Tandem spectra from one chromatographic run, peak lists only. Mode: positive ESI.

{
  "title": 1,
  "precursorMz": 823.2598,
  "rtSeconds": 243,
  "msms": [[129.1024,100],[226.1178,63],[344.1326,42],[213.0900,38],[244.1266,35],[199.1110,31],[757.2996,30],[266.1483,28],[209.0906,28],[428.2151,27],[719.4064,26],[240.1294,25],[591.3157,25],[569.2506,25],[820.5814,24],[207.1109,24],[708.8176,24],[258.1059,23],[749.4365,23],[783.8873,23],[387.1581,22],[216.0943,22],[185.0903,22],[314.1287,22],[136.0730,22],[530.1909,21],[198.1219,21],[326.1689,21]]
}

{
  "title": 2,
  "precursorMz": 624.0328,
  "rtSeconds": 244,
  "msms": [[622.0286,100],[540.0045,12],[477.9891,5],[558.0146,4],[475.9935,3],[393.9704,3],[624.0331,3],[455.9857,3],[331.9532,2]]
}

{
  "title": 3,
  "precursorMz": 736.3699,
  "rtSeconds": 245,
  "msms": [[227.1027,100],[136.0753,65],[199.1045,60],[237.1222,60],[343.1958,58],[344.1947,53],[143.1159,50],[644.0175,50],[217.0811,47],[244.1633,43],[679.4053,42],[235.1199,41],[110.0699,40],[623.2971,40],[231.0375,38],[228.1355,38],[390.1710,35],[200.1403,34],[697.3365,34],[226.1591,33],[129.1024,32],[228.1033,32],[378.6632,32],[484.2182,32],[226.1179,31],[270.1189,31],[358.1497,31],[458.7529,31]]
}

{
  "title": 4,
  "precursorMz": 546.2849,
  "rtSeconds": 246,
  "msms": [[129.1033,100],[110.0709,86],[244.0913,83],[183.1491,83],[339.2360,78],[120.0790,74],[294.1686,65],[136.0723,60],[223.1580,58],[396.2582,55],[233.1496,54],[326.1655,52],[407.2559,50],[132.1006,49],[343.1630,49],[157.1058,49],[133.0605,48],[181.0926,47],[187.1414,47],[251.1481,47],[263.1375,43],[215.1413,43],[265.1301,42],[185.0900,41],[226.1537,40],[235.1410,39],[271.1558,39],[224.1081,38]]
}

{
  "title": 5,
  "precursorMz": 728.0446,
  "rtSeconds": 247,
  "msms": [[685.3395,100],[233.1452,40],[326.1680,37],[343.1973,31],[133.0582,30],[129.1009,29],[136.0732,29],[713.3571,24],[244.0903,22],[712.8606,21],[475.5803,20],[686.3454,20],[102.0541,20],[110.0697,19],[187.1404,19],[298.1635,18],[155.0794,18],[235.1181,18],[217.0810,17],[266.1072,17],[387.1815,17],[704.8271,17],[415.1956,16],[173.0889,16],[651.3145,16],[147.0741,16],[684.3632,16],[197.1279,16]]
}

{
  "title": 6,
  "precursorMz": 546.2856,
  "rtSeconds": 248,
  "msms": [[129.1015,100],[136.0755,90],[226.1554,83],[326.1700,82],[277.1385,60],[244.0898,58],[183.1473,53],[213.0849,42],[120.0831,41],[145.0940,39],[235.1175,38],[166.0785,38],[233.1477,37],[341.2073,37],[101.0702,37],[169.1304,36],[343.1810,36],[185.0900,36],[209.0890,36],[407.2531,36],[195.1128,35],[278.1382,35],[327.1719,35],[432.8786,35],[228.1382,34],[110.0693,34],[488.2366,34],[171.1150,33]]
}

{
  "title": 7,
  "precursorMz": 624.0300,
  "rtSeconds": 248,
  "msms": [[622.0284,100],[540.0048,12],[477.9880,4],[558.0150,4],[624.0308,3],[393.9683,3],[475.9939,2],[455.9855,2]]
}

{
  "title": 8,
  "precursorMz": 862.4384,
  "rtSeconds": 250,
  "msms": [[862.4412,100],[413.1821,8],[244.1678,6],[175.0885,5],[129.1053,4],[327.1626,4],[240.1313,4],[313.1610,4],[466.2109,4],[136.0736,4],[175.1215,4],[298.1036,4],[259.0904,3],[313.2279,3],[187.1107,3],[545.2688,3],[615.3533,3],[672.3517,3],[490.1772,3],[564.2858,3],[756.4161,3],[806.3390,3],[195.0722,3],[203.0830,3],[238.0873,3],[559.2806,3],[462.1715,3],[820.8716,3]]
}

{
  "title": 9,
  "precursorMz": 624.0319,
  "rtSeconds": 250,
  "msms": [[622.0285,100],[540.0047,11],[558.0151,5],[477.9904,4],[455.9839,3],[624.0323,3],[475.9928,3],[393.9700,2],[413.9760,2]]
}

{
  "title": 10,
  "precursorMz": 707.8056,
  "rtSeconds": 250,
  "msms": [[129.1004,100],[240.1331,32],[120.0815,26],[201.0858,25],[136.0764,24],[171.1133,24],[199.1074,22],[155.0781,21],[156.0748,21],[226.1187,21],[570.2471,21],[373.1807,20],[207.1077,19],[130.0476,19],[187.1427,19],[327.1964,18],[569.2525,17],[195.0741,17],[157.0827,17],[230.1481,17],[651.3745,17],[267.1367,16],[354.1891,16],[226.1492,16],[215.1369,16],[244.1279,16],[530.1939,16],[362.1575,16]]
}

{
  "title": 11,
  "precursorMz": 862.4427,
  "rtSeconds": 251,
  "msms": [[862.4417,100],[129.1005,18],[110.0703,14],[241.0828,11],[859.9343,9],[328.1747,9],[187.1062,8],[413.1873,8],[287.1393,8],[781.3215,8],[173.1306,8],[860.7811,8],[155.0786,8],[171.1129,8],[235.1082,8],[431.1975,8],[622.0386,8],[240.1308,8],[843.4714,8],[348.0688,7],[842.4699,7],[313.1259,7],[642.3218,7],[229.1179,7],[303.1531,7],[738.0447,7],[461.1628,7],[214.1522,7]]
}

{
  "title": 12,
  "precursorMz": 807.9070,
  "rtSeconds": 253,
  "msms": [[807.9023,100],[215.1386,60],[129.1034,49],[173.0939,32],[636.3314,27],[242.1799,24],[627.2957,23],[700.8423,23],[256.1259,20],[701.3350,20],[465.2122,19],[227.1024,18],[606.2957,18],[627.3309,18],[499.1823,18],[595.3155,18],[702.3739,18],[216.1420,17],[301.1544,17],[231.0915,17],[643.9907,17],[691.8340,17],[454.2574,17],[563.2511,17],[771.2783,17],[116.0729,16],[299.1757,16],[399.1703,16]]
}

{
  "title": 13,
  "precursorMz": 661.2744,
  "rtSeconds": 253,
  "msms": [[233.1646,100],[143.1177,85],[261.1576,83],[120.0793,81],[262.1623,55],[400.2263,49],[156.0772,46],[129.1024,42],[229.1239,39],[261.1175,39],[136.0816,36],[209.0926,36],[329.1390,36],[133.0615,36],[175.1187,35],[543.2752,35],[227.1477,34],[249.1205,34],[540.2892,34],[171.1112,33],[213.0826,33],[209.1190,31],[110.0724,31],[286.1444,30],[416.1946,30],[595.2167,30],[215.1422,30],[253.0836,29]]
}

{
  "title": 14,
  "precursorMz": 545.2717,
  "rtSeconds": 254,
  "msms": [[110.0711,100],[136.0732,50],[156.0768,45],[129.1028,45],[185.0903,40],[183.1473,34],[185.1245,30],[303.1442,28],[211.1412,28],[390.2231,26],[171.0836,25],[187.0645,25],[187.1453,25],[471.2974,25],[339.1495,23],[525.2908,23],[158.0976,23],[258.1411,23],[455.7527,23],[111.0757,23],[344.1685,23],[225.1277,22],[173.1318,22],[199.0731,22],[201.1208,22],[315.1305,22],[448.1075,22],[407.2540,21]]
}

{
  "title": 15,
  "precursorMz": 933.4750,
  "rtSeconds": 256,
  "msms": [[933.4785,100],[484.2232,7],[358.1733,6],[201.1224,3],[502.2473,3],[246.1082,3],[115.0489,3],[559.2755,3],[330.1828,3],[232.1358,3],[240.1410,3],[799.3867,3],[931.4296,3],[226.1221,3],[301.1604,3],[615.3125,2],[104.0513,2],[245.0963,2],[366.1344,2],[930.4822,2],[746.0414,2],[360.1708,2],[157.1023,2],[528.8228,2],[792.3461,2],[533.2576,2],[310.2097,2],[314.1516,2]]
}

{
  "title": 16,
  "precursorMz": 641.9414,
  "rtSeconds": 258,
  "msms": [[120.0788,100],[133.0599,64],[214.1555,51],[602.0173,39],[129.0999,38],[129.0641,33],[197.1265,32],[102.0557,32],[201.1275,31],[500.2583,30],[209.0885,29],[155.0817,29],[221.1273,28],[110.0735,28],[101.0700,25],[136.0744,25],[241.1295,25],[169.1308,24],[215.1437,24],[141.0630,24],[235.1079,24],[199.1097,23],[221.1005,23],[487.2312,23],[501.2479,23],[186.1321,22],[611.2974,22],[226.1542,22]]
}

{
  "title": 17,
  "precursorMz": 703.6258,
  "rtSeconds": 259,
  "msms": [[214.1531,100],[120.0806,72],[197.1275,59],[196.1419,46],[133.0608,34],[155.0800,30],[277.1178,28],[242.1481,27],[224.1381,27],[372.1898,26],[325.1852,24],[129.0642,23],[249.1206,23],[110.0711,19],[215.1576,19],[169.1322,17],[225.1216,16],[246.1443,16],[152.1055,16],[655.3305,15],[351.2047,15],[389.2132,14],[209.0885,14],[229.1123,14],[129.1014,14],[697.9573,14],[371.2120,13],[697.6187,13]]
}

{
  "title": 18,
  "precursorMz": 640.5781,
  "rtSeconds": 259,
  "msms": [[302.1472,100],[185.1285,78],[157.1324,70],[129.1025,69],[214.1529,45],[493.7213,44],[566.5281,43],[188.0675,37],[567.2552,36],[183.1504,34],[205.0995,34],[566.2815,31],[207.1103,31],[209.0930,28],[217.0808,28],[213.0845,27],[303.1490,27],[567.0267,26],[186.0870,26],[181.0958,26],[244.1258,26],[602.0264,26],[452.2079,25],[494.2206,25],[129.0664,25],[510.1974,25],[500.2581,25],[355.1613,23]]
}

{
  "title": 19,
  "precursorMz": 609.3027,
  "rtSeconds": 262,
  "msms": [[180.0999,100],[156.0763,94],[177.1010,91],[120.0808,89],[205.0962,48],[262.1127,41],[226.1520,36],[130.1028,36],[110.0729,34],[129.1034,30],[187.1009,29],[286.1521,29],[178.1014,26],[173.0906,25],[240.1334,25],[255.1455,24],[432.7547,24],[441.2748,24],[244.1652,24],[246.1481,23],[279.1331,23],[303.1677,23],[202.1287,22],[244.0928,22],[470.2496,22],[527.2678,22],[381.1940,22],[159.0704,22]]
}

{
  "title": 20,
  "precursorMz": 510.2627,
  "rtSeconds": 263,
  "msms": [[129.1017,100],[215.1381,49],[213.0871,34],[209.0914,29],[226.1165,28],[187.1066,28],[244.1296,27],[173.1283,21],[344.1270,20],[115.0857,19],[427.1833,19],[169.0938,17],[113.1082,16],[139.0888,15],[225.1701,15],[183.1099,15],[201.1196,15],[343.1625,14],[274.2110,14],[431.6582,13],[500.2377,13],[185.0990,13],[204.0886,13],[226.1527,13],[155.0874,13],[184.1081,13],[110.0696,12],[197.1326,12]]
}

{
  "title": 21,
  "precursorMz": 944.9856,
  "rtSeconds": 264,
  "msms": [[944.9814,100],[244.0905,70],[249.1553,68],[233.1476,62],[740.3765,59],[136.0733,56],[454.2267,51],[828.4077,45],[748.9034,44],[226.1539,44],[757.4052,42],[326.1677,40],[414.2359,40],[392.1758,39],[183.1530,36],[179.0808,33],[793.9020,32],[286.1705,31],[277.1449,30],[227.1597,29],[740.4160,29],[161.0946,29],[749.3992,28],[234.1224,27],[432.2457,27],[942.4496,27],[341.1832,26],[672.3433,26]]
}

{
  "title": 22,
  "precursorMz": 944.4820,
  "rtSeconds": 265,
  "msms": [[249.1605,100],[749.4017,97],[129.1012,90],[737.3699,90],[277.1586,88],[730.4010,88],[392.1842,86],[244.0935,73],[944.4924,72],[156.0853,70],[416.1709,66],[343.1958,62],[740.3964,62],[226.1560,62],[671.3323,62],[497.2180,61],[341.1836,57],[432.2366,57],[828.9169,57],[480.2378,56],[234.1535,55],[215.1367,55],[233.1497,50],[638.3283,50],[511.2458,49],[749.8896,49],[720.3726,48],[563.0953,48]]
}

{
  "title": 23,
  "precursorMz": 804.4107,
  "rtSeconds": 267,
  "msms": [[804.4105,100],[356.1457,58],[245.1260,42],[503.2115,38],[455.2182,31],[673.3167,29],[169.1319,28],[602.2811,28],[167.0859,27],[645.3190,27],[427.2325,26],[110.0718,26],[228.1310,25],[456.2086,25],[504.2140,24],[603.2797,22],[217.1312,21],[358.1482,20],[227.1023,20],[574.2779,17],[309.1129,17],[129.1013,17],[259.1039,17],[175.0704,16],[780.3694,16],[489.1984,16],[231.1053,16],[201.1247,15]]
}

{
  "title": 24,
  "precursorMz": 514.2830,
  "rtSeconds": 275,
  "msms": [[201.1233,100],[213.0869,80],[185.0901,52],[143.0807,50],[441.1973,40],[301.1864,37],[229.1154,31],[129.1009,29],[244.1649,25],[344.1439,22],[343.1636,21],[183.1121,18],[214.0873,16],[191.0835,16],[200.1387,14],[240.1340,14],[173.1282,14],[147.1136,13],[326.1648,13],[104.0531,13],[110.0710,12],[242.1841,12],[429.2806,12],[226.1533,12],[339.1970,11],[442.1984,10],[309.1034,10],[157.0941,10]]
}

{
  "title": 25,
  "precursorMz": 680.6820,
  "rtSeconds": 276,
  "msms": [[622.0251,100],[129.1019,40],[247.1698,29],[615.3238,28],[223.1539,27],[529.2416,22],[110.0727,21],[231.0946,21],[175.1173,20],[251.1510,19],[326.1638,18],[444.2615,18],[623.0286,17],[356.1349,17],[635.3177,17],[437.2127,16],[281.1238,16],[226.1550,15],[201.1234,15],[353.1073,15],[173.1246,15],[322.1733,15],[501.1881,15],[146.1172,15],[627.8283,14],[183.1444,14],[185.0898,14],[199.1126,14]]
}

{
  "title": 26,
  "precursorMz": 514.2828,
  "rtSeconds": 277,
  "msms": [[213.0846,100],[301.1881,72],[201.1224,66],[129.1033,64],[143.0810,58],[229.1175,37],[155.0780,37],[326.1740,33],[185.0914,33],[244.1690,31],[441.1964,28],[104.0547,28],[173.1264,28],[191.0826,28],[344.1429,28],[456.2395,25],[226.1574,24],[110.0682,24],[214.0888,23],[200.1396,21],[141.1001,21],[430.2846,21],[302.1877,19],[429.2837,19],[343.1620,18],[286.1750,18],[271.1432,17],[345.1569,17]]
}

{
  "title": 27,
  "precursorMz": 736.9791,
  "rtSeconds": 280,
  "msms": [[214.1540,100],[136.0740,53],[129.1014,47],[120.0807,45],[169.1287,41],[213.0897,40],[110.0692,39],[198.0807,38],[214.1171,33],[501.2334,32],[155.0823,32],[215.1018,32],[129.0670,31],[623.7976,31],[216.1007,30],[187.1072,30],[432.2086,29],[408.1964,29],[201.1210,28],[228.1360,28],[722.3225,28],[226.1561,28],[681.8051,28],[231.0479,27],[373.1793,27],[644.0095,26],[730.9935,26],[272.1136,26]]
}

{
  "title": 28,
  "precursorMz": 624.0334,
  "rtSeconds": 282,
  "msms": [[622.0286,100],[540.0046,12],[477.9886,4],[558.0132,4],[393.9698,3],[475.9935,3],[455.9870,3],[624.0322,2]]
}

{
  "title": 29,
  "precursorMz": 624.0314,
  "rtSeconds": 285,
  "msms": [[622.0289,100],[540.0050,12],[477.9893,5],[558.0143,5],[455.9879,3],[393.9703,3],[475.9925,3],[413.9763,3]]
}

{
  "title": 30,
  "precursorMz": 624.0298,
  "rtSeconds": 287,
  "msms": [[622.0287,100],[540.0050,11],[477.9883,4],[558.0140,4],[475.9922,3],[393.9691,3],[624.0338,2],[455.9841,2]]
}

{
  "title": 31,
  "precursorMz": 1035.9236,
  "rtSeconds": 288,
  "msms": [[572.2202,100],[643.2563,99],[501.1792,91],[388.0963,70],[389.1017,45],[1035.9219,40],[502.1920,35],[573.2144,34],[473.1878,31],[757.3497,29],[756.3406,28],[715.3464,28],[644.2567,27],[503.1735,27],[474.1902,26],[231.0611,23],[286.1748,23],[855.3975,22],[1008.0168,21],[857.4034,21],[1017.5108,20],[197.1255,20],[785.3429,19],[815.4116,18],[360.1136,18],[273.0730,18],[324.0794,17],[285.1602,17]]
}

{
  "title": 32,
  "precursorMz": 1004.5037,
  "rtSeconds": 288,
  "msms": [[1004.5146,100],[226.1519,49],[129.0997,33],[387.1727,33],[110.0689,32],[251.1537,27],[223.1568,24],[989.5881,23],[942.8068,21],[465.2209,21],[529.2330,20],[531.2283,20],[995.9852,20],[612.3369,19],[597.2664,19],[736.4401,19],[795.7839,19],[733.3918,18],[677.0425,18],[851.3983,18],[930.4652,18],[329.1850,17],[491.8054,17],[928.1476,17],[206.1151,17],[502.8923,17],[525.1951,17],[570.2587,17]]
}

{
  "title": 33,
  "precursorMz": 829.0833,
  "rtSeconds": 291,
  "msms": [[129.1014,100],[251.1469,92],[110.0685,87],[226.1545,71],[260.1028,65],[529.2357,60],[136.0740,52],[530.2341,48],[223.1546,47],[261.0862,46],[387.1779,45],[187.1026,42],[150.0582,40],[470.2231,38],[197.1306,38],[597.3006,38],[664.3347,38],[632.3318,37],[155.0805,36],[169.0961,36],[213.0871,35],[284.1598,35],[202.0853,34],[253.1641,33],[115.0874,32],[212.1005,32],[341.1757,32],[242.1494,31]]
}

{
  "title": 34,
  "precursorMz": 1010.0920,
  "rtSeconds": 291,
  "msms": [[501.1792,100],[388.0971,79],[572.2177,79],[643.2567,57],[273.0699,43],[343.2085,42],[473.1839,41],[256.1624,38],[1010.0888,37],[255.1434,35],[644.2488,35],[199.1083,34],[155.0784,29],[757.3348,27],[474.1869,26],[231.0594,26],[201.1212,25],[874.0516,22],[389.0969,22],[855.4075,22],[630.2878,21],[1007.5370,21],[136.0767,21],[204.0927,20],[158.0463,20],[167.0803,20],[173.1217,19],[285.1385,19]]
}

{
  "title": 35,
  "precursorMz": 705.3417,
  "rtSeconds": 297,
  "msms": [[129.1021,100],[110.0716,49],[173.1231,47],[226.1583,45],[199.1069,44],[187.0691,43],[239.1086,41],[187.1076,38],[136.0751,38],[361.1882,37],[198.1645,36],[129.0631,34],[212.1012,34],[440.2135,32],[243.1440,31],[271.1136,31],[408.2395,31],[245.0734,31],[227.0971,30],[251.1077,30],[156.0773,28],[171.0790,28],[201.1212,28],[245.1181,28],[328.2075,28],[284.1195,28],[185.1283,27],[378.1862,27]]
}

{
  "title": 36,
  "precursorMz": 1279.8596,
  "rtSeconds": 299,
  "msms": [[387.1475,100],[630.2510,97],[1279.8660,77],[274.1024,67],[272.1242,55],[159.0935,44],[254.1128,42],[631.2606,41],[573.2381,37],[793.3032,36],[954.4939,33],[229.1555,30],[402.2094,29],[1063.3954,29],[359.1299,29],[1183.0800,29],[160.0901,28],[129.1019,27],[226.1154,27],[644.4031,26],[275.1050,25],[517.2289,24],[734.3499,24],[955.1340,23],[201.0875,23],[838.7767,22],[161.9395,22],[632.2444,22]]
}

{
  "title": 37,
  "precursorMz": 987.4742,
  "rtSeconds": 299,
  "msms": [[129.1033,100],[110.0720,70],[987.4875,64],[755.8925,59],[172.0649,48],[143.1203,46],[756.3967,46],[197.1280,44],[685.2645,42],[756.6434,40],[781.1720,40],[169.0621,39],[301.1044,39],[791.3902,35],[744.5858,35],[120.0820,34],[159.0744,34],[254.1472,34],[201.1214,34],[731.3658,34],[713.8538,33],[259.0937,33],[445.2320,33],[426.2241,33],[614.2312,32],[985.4963,32],[183.1484,32],[686.2935,32]]
}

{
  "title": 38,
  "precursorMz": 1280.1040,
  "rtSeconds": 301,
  "msms": [[630.2501,100],[387.1482,91],[229.1527,80],[274.1037,68],[159.0904,52],[1280.1057,48],[573.2268,41],[254.1136,39],[183.1484,35],[272.1228,35],[129.1034,34],[201.0873,32],[545.2363,25],[388.1522,22],[954.4893,21],[631.2515,21],[369.1371,20],[574.2319,20],[275.1037,19],[226.1119,19],[273.1304,18],[513.1914,18],[612.2418,17],[216.1368,17],[644.3972,17],[793.3076,17],[954.8130,16],[136.0744,16]]
}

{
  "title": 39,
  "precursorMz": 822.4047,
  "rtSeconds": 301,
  "msms": [[822.4032,100],[129.1023,50],[110.0701,50],[418.1249,39],[245.0791,38],[120.0812,34],[735.8723,33],[435.2353,33],[227.1027,30],[102.0551,29],[316.1430,29],[613.8328,28],[600.2403,26],[169.0962,25],[776.4069,25],[457.7462,25],[173.1312,24],[226.1462,24],[311.1776,24],[394.1314,24],[170.0908,24],[423.2258,24],[713.2901,24],[520.1702,23],[240.1631,22],[671.8571,22],[115.0534,22],[792.3634,22]]
}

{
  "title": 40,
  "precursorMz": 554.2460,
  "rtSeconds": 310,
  "msms": [[554.2435,100],[536.2366,29],[129.1023,25],[145.0963,12],[241.1224,12],[537.2350,12],[323.1649,11],[518.2240,11],[283.1716,11],[325.2012,11],[312.8235,10],[375.1978,10],[120.0811,10],[319.9494,9],[353.1981,9],[385.1745,9],[242.1505,9],[276.1606,9],[363.6916,9],[520.5901,9],[552.3575,9],[110.0660,8],[420.2646,8],[477.6924,8],[65.0361,8],[153.1178,8],[226.1552,8],[343.1594,8]]
}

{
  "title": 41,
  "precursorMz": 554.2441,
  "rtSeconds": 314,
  "msms": [[554.2460,100],[536.2318,23],[157.1027,11],[314.1235,11],[120.0807,11],[213.0918,10],[187.1082,10],[296.3094,9],[479.1783,9],[500.2132,9],[159.0888,9],[537.2451,8],[183.1487,8],[268.1462,8],[519.2193,8],[102.0564,8],[128.1123,8],[223.1096,8],[473.2134,7],[166.0504,7],[250.1215,7],[545.2832,7],[384.4326,7],[390.2003,7],[440.2851,7],[463.4885,7],[280.0954,7],[427.2577,7]]
}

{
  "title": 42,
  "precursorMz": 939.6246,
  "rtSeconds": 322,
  "msms": [[260.1056,100],[129.1013,95],[373.1886,59],[215.1372,49],[149.0728,46],[187.1426,44],[104.0509,41],[201.1247,36],[300.1165,34],[261.1602,33],[383.1593,33],[604.3878,33],[229.1195,31],[185.0925,30],[186.1226,30],[401.1685,27],[120.0780,26],[261.1101,25],[243.0777,25],[374.1872,23],[796.9816,23],[732.9495,23],[136.0727,23],[197.1281,22],[226.1158,22],[244.0904,21],[110.0711,19],[175.1140,19]]
}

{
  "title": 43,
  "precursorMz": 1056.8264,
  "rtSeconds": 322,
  "msms": [[260.1040,100],[187.1458,45],[129.1037,38],[215.1384,37],[104.0513,35],[373.1888,35],[149.0741,30],[872.1476,30],[159.0799,27],[243.1298,23],[262.1013,22],[383.1493,22],[261.1097,20],[870.5052,19],[201.1184,19],[674.8714,19],[872.4794,18],[429.2357,18],[401.1727,17],[643.3766,17],[839.0018,17],[1035.8201,17],[781.4196,17],[243.0745,16],[488.2824,16],[520.2651,16],[157.0976,16],[110.0720,16]]
}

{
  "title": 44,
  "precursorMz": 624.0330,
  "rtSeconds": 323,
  "msms": [[622.0291,100],[540.0051,13],[477.9887,5],[558.0153,5],[393.9699,3],[455.9862,3],[475.9910,3],[415.9702,2],[624.0333,2],[541.0093,2]]
}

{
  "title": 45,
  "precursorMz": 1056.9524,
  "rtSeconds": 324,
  "msms": [[260.1073,100],[215.1402,51],[129.1027,41],[149.0740,38],[187.1419,38],[401.1698,35],[344.1826,33],[520.2586,28],[773.4638,26],[104.0531,25],[243.0790,24],[201.1239,22],[232.1219,21],[300.1127,21],[604.3723,21],[373.1893,20],[316.1797,20],[666.4045,19],[872.1644,19],[374.1878,19],[716.8968,19],[643.2911,18],[856.4113,18],[838.4598,18],[903.5161,18],[282.1038,18],[217.0719,17],[812.1069,17]]
}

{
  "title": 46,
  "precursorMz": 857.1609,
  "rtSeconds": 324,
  "msms": [[260.1054,100],[129.1013,78],[373.1924,51],[233.1669,41],[725.9287,36],[104.0520,36],[136.0748,34],[187.1441,34],[110.0734,34],[149.0735,33],[215.1393,33],[120.0792,31],[244.0898,30],[240.1320,30],[186.1231,29],[261.1074,26],[201.1239,26],[344.1804,24],[211.1099,23],[239.1537,22],[102.0523,21],[169.0968,21],[726.4258,21],[212.1022,21],[300.1208,21],[661.3945,20],[789.9647,20],[413.2266,19]]
}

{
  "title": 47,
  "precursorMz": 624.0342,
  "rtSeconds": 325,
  "msms": [[622.0288,100],[540.0058,12],[477.9885,5],[558.0147,4],[393.9695,3],[475.9927,3],[624.0329,3]]
}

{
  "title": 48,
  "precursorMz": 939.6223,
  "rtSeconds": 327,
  "msms": [[260.1046,100],[129.1008,77],[373.1871,60],[187.1431,56],[300.1178,44],[261.1059,30],[120.0808,28],[215.1379,28],[149.0731,28],[344.1808,25],[520.2621,25],[733.4405,24],[732.9486,24],[890.8988,23],[243.0832,22],[383.1535,21],[201.1227,20],[669.4023,20],[796.9790,20],[186.1226,19],[401.1631,18],[229.1191,18],[613.3116,17],[871.4860,17],[101.0695,17],[619.3237,17],[374.1906,16],[400.2551,16]]
}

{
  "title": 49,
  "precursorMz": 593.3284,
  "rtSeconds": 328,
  "msms": [[343.1629,100],[344.1702,86],[593.3309,29],[591.3135,27],[554.2386,20],[345.1710,20],[466.2220,20],[129.1028,18],[469.2489,16],[342.1693,15],[227.1008,14],[552.2354,14],[441.2000,13],[269.1228,12],[470.2542,12],[467.2270,11],[211.1342,11],[457.6712,11],[292.1447,10],[143.0788,10],[308.1802,10],[351.1848,10],[489.2271,10],[183.1413,10],[135.0818,9],[159.0877,9],[433.6703,9],[468.2561,9]]
}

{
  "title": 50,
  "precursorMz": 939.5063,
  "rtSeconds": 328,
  "msms": [[129.1011,100],[260.1055,93],[187.1421,80],[215.1371,74],[373.1891,63],[344.1836,61],[149.0721,56],[104.0514,54],[243.0776,54],[401.1662,50],[732.9555,44],[232.1122,43],[797.4887,39],[300.1211,37],[243.1336,35],[209.0920,34],[120.0809,34],[604.3770,32],[157.0980,31],[201.1224,31],[214.1534,31],[226.1138,28],[240.1358,28],[282.1069,27],[733.4440,27],[492.2628,27],[512.1977,26],[244.0852,25]]
}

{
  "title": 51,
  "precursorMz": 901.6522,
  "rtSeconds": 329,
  "msms": [[129.1017,100],[258.1065,36],[136.0741,35],[120.0810,30],[240.1362,30],[240.0939,29],[187.1445,25],[660.8696,25],[234.1697,24],[226.1176,22],[805.7615,21],[304.1174,21],[329.1439,21],[260.1066,19],[582.2954,19],[648.3162,19],[129.0622,18],[243.1341,18],[806.4423,18],[593.3412,17],[892.8027,17],[892.0872,17],[173.0917,16],[576.3248,16],[261.1606,16],[413.1980,16],[243.1536,15],[201.1147,15]]
}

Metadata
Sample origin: Mus musculus
Acquired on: maXis
Preparation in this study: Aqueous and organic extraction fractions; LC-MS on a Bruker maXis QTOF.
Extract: aqueous
Project: Mouse dataset
